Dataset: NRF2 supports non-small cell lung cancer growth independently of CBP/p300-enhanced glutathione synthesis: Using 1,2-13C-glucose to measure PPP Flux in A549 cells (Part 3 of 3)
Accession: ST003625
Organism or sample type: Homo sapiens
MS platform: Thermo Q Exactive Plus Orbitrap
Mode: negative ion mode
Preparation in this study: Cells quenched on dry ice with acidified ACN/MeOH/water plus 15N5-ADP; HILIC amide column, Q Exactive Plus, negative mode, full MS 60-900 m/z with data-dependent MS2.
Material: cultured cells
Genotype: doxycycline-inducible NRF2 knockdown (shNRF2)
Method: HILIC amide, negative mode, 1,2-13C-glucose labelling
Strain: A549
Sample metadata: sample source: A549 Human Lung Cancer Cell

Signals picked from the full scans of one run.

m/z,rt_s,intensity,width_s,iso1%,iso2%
265.075,249,3.6e5,7,-,-
61.017,249,4.4e6,3,-,-
233.007,249,9.2e5,4,-,-
143.978,249,9.0e5,1,-,-
306.982,249,6.3e5,2,-,-
200.032,249,5.6e5,3,-,-
167.020,250,4.6e5,2,-,-
518.909,251,8.7e5,3,-,-
436.906,251,4.1e6,3,9,30
240.952,251,2.5e6,3,7,15
534.884,251,1.8e6,2,12,34
646.876,251,1.1e6,2,-,-
422.891,251,7.6e5,3,-,-
139.975,251,5.7e5,3,-,-
520.868,251,4.4e5,2,-,-
616.887,251,4.0e5,3,22,-
534.923,251,4.0e5,3,-,-
130.957,251,3.6e5,4,-,-
326.912,251,3.2e5,3,-,-
548.899,251,3.1e6,3,13,39
324.914,251,1.1e6,3,-,-
632.861,251,6.9e5,3,-,-
648.875,251,4.3e5,3,34,-
630.903,251,6.4e5,3,-,-
435.951,251,4.0e5,4,-,-
132.945,252,6.2e5,4,-,-
245.043,252,2.3e6,2,9,-
247.050,252,1.0e6,2,-,-
406.917,252,4.5e5,4,-,-
249.056,252,3.9e5,2,-,-
434.948,252,3.5e6,4,-,-
420.933,252,1.6e6,4,-,-
532.925,252,1.4e6,3,21,-
436.946,252,7.9e5,4,-,-
422.930,252,3.8e5,4,-,-
322.955,253,2.3e6,4,9,14
134.046,253,2.2e6,4,-,-
217.003,253,4.2e5,10,-,-
308.940,253,3.9e5,4,-,-
614.929,253,3.4e5,1,-,-
418.974,253,4.4e6,1,12,17
205.989,253,2.5e6,1,-,-
404.959,253,1.7e6,1,-,-
224.978,253,1.4e6,4,-,-
516.951,253,1.3e6,1,-,-
502.936,253,8.8e5,1,-,-
191.973,253,5.6e5,1,-,-
406.957,253,3.3e5,1,-,-
112.984,253,4.9e6,1,-,-
306.981,253,4.3e6,1,6,7
500.977,253,2.7e6,1,-,-
63.961,253,1.5e6,1,-,-
582.981,253,1.3e6,1,-,-
486.962,253,1.2e6,1,-,-
568.965,253,7.9e5,1,-,-
287.993,253,6.5e5,1,-,-
467.973,253,5.7e5,1,-,-
292.966,253,5.5e5,1,-,-
390.943,253,3.6e5,1,-,-
388.985,253,3.9e6,1,11,-
124.000,253,2.2e6,1,-,-
369.996,253,1.7e6,2,-,-
140.960,253,8.8e5,1,-,-
374.969,253,6.9e5,2,-,-
355.980,253,5.1e5,1,-,-
456.972,253,4.9e5,1,-,-
470.988,254,3.0e6,2,13,-
649.009,254,2.7e6,2,18,-
63.961,254,2.5e6,2,-,-
552.991,254,2.1e6,2,-,-
451.999,254,1.6e6,2,-,-
634.994,254,1.4e6,2,-,-
534.002,254,9.8e5,2,-,-
64.969,254,9.0e5,2,-,-
616.005,254,8.4e5,1,-,-
716.996,254,7.2e5,2,-,-
437.983,254,5.1e5,1,-,-
519.986,254,4.7e5,1,-,-
698.008,254,4.5e5,1,-,-
538.975,254,4.4e5,2,-,-
177.995,254,3.9e5,1,-,-
239.014,254,4.0e6,1,-,-
422.009,254,2.9e6,2,-,-
140.963,254,2.5e6,2,-,-
731.012,254,1.5e6,2,-,-
194.988,254,1.5e6,4,-,-
258.003,254,1.3e6,2,-,-
110.007,254,9.6e5,2,-,-
109.015,254,4.8e5,2,-,-
325.991,254,3.5e5,1,-,-
131.949,254,3.5e5,1,-,-
102.956,254,3.4e5,2,-,-
600.031,254,4.1e6,2,17,-
340.006,254,3.0e6,2,-,-
504.012,254,1.8e6,2,-,-
217.032,254,1.6e6,5,-,-
124.006,254,1.5e6,2,-,-
586.015,254,1.2e6,2,-,-
668.019,254,7.8e5,2,-,-
223.031,254,7.0e5,2,-,-
118.968,254,6.4e5,7,-,-
266.032,254,5.7e5,1,-,-
206.010,254,5.1e5,2,-,-
508.985,254,4.9e5,4,-,-
276.992,254,5.1e6,10,-,-
605.005,254,2.5e6,9,15,-
682.034,254,2.3e6,2,26,-
116.971,254,1.5e6,8,-,-
145.964,254,1.4e6,2,-,-
109.985,254,5.6e5,3,-,-
426.982,254,4.3e5,3,-,-
386.787,254,4.1e5,2,-,-
144.024,254,3.8e5,1,-,-
440.998,255,5.1e6,10,-,-
764.038,255,1.1e6,1,-,-
687.008,255,1.1e6,9,-,-
305.193,255,1.0e6,3,-,-
387.269,255,8.0e5,4,-,-
223.126,255,6.3e5,5,-,-
262.976,255,5.3e5,2,-,-
142.242,255,5.1e5,3,-,-
114.935,255,4.3e5,1,-,-
750.022,255,3.4e5,2,-,-
141.008,255,1.8e6,5,-,-
469.353,255,4.6e5,4,-,-
248.980,255,4.5e5,1,-,-
523.001,255,3.8e6,9,17,-
219.042,255,1.3e6,2,-,-
61.338,255,3.7e5,3,-,-
77.893,255,3.5e5,3,-,-
444.048,255,7.9e5,2,-,-
362.045,255,6.0e5,3,-,-
540.066,256,2.1e6,3,20,-
241.080,256,1.6e6,2,-,-
198.038,256,1.5e6,3,-,-
622.070,256,1.2e6,2,-,-
826.068,256,9.3e5,1,-,-
704.074,256,8.7e5,3,-,-
432.027,256,6.0e5,2,-,-
526.051,256,4.7e5,2,-,-
60.017,256,4.6e5,1,-,-
79.449,256,4.6e5,2,-,-
196.059,256,4.1e5,4,-,-
320.034,256,3.6e6,2,-,-
458.063,256,2.8e6,3,16,-
238.031,256,1.6e6,3,-,-
141.006,256,1.4e6,3,-,-
141.028,256,9.8e5,2,-,-
730.050,256,9.7e5,2,-,-
691.089,256,8.3e5,2,-,-
359.999,256,7.5e5,4,-,-
173.033,256,4.9e5,7,-,-
308.031,256,4.4e5,3,-,-
402.037,256,5.1e6,2,-,-
484.040,256,3.7e6,2,19,-
566.043,256,3.2e6,2,-,-
744.066,256,3.2e6,3,25,-
294.058,256,2.8e6,4,-,-
445.079,256,2.1e6,2,-,-
648.047,256,1.8e6,2,-,-
527.083,256,1.7e6,2,-,-
363.077,256,1.6e6,2,-,-
609.086,256,1.4e6,2,-,-
281.073,256,1.1e6,2,-,-
386.993,256,7.7e5,2,-,-
64.452,256,5.3e5,1,-,-
280.042,256,5.1e5,2,-,-
70.450,256,4.4e5,3,-,-
73.028,256,4.0e5,11,-,-
538.020,256,3.9e6,16,-,-
376.060,256,3.0e6,3,-,-
469.001,256,7.0e5,2,-,-
211.008,256,3.7e5,4,-,-
241.092,257,1.1e6,2,-,-
79.450,257,1.1e6,3,-,-
213.057,257,9.5e5,4,-,-
141.004,257,8.8e5,4,-,-
126.954,257,8.1e5,5,-,-
280.979,257,7.6e5,5,-,-
305.042,257,1.6e6,4,-,-
442.002,257,6.8e5,11,-,-
283.264,257,4.7e5,2,-,-
550.615,257,4.1e5,2,-,-
623.075,257,4.0e5,2,-,-
112.984,257,5.1e6,13,-,-
130.061,257,3.1e6,2,-,-
198.049,257,2.0e6,2,-,-
304.852,257,1.2e6,7,-,-
386.782,257,1.1e6,6,-,-
61.338,257,7.7e5,4,-,-
222.912,257,6.7e5,7,-,-
786.081,257,5.5e5,3,-,-
376.072,258,4.9e6,2,13,-
458.076,258,4.3e6,2,-,-
294.068,258,3.7e6,2,-,-
540.080,258,2.8e6,2,16,-
622.082,258,2.3e6,2,-,-
79.450,258,1.3e6,2,-,-
444.059,258,1.1e6,2,-,-
390.034,258,9.0e5,12,-,-
